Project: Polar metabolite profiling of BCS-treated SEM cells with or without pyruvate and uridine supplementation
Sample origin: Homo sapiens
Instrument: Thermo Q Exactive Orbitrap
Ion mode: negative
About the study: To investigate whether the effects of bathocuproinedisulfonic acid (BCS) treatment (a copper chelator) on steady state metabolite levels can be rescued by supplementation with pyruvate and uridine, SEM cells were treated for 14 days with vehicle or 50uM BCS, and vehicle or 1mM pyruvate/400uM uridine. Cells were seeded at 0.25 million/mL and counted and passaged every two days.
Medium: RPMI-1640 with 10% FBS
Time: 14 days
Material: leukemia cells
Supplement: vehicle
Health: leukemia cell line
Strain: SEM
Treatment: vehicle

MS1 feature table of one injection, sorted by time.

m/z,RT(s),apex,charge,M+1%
520.990,608,2.8e5,1,14
343.029,608,2.3e5,-,-
208.046,608,1.5e5,-,-
98.025,608,1.5e5,-,-
86.033,608,9.0e4,-,-
220.147,608,7.2e4,-,-
398.058,608,7.0e4,-,-
96.009,608,6.7e4,-,-
486.023,608,5.6e4,-,-
384.050,610,5.4e5,-,-
405.029,610,2.1e5,-,-
158.127,610,1.5e5,-,-
364.057,610,1.3e5,-,-
294.993,610,1.2e5,-,-
183.971,610,1.1e5,-,-
346.056,610,1.0e5,-,-
146.025,610,9.7e4,-,-
323.028,610,9.3e4,-,-
213.001,610,8.3e4,-,-
135.971,610,7.9e4,-,-
346.047,610,7.8e4,-,-
430.062,610,7.7e4,-,-
447.992,610,7.5e4,-,-
197.913,610,6.1e4,-,-
640.031,611,8.2e4,1,22
409.089,611,5.6e4,-,-
191.011,611,2.8e5,-,-
131.071,611,8.5e4,-,-
635.045,611,7.8e4,-,-
381.543,611,6.4e4,-,-
343.017,611,6.1e4,-,-
250.986,611,6.0e4,-,-
227.961,612,6.6e4,-,-
361.018,613,1.7e5,-,-
223.028,613,1.5e5,-,-
129.015,613,1.4e5,-,-
191.089,613,1.0e5,-,-
147.077,613,1.0e5,-,-
129.015,613,1.0e5,-,-
505.030,613,1.0e5,-,-
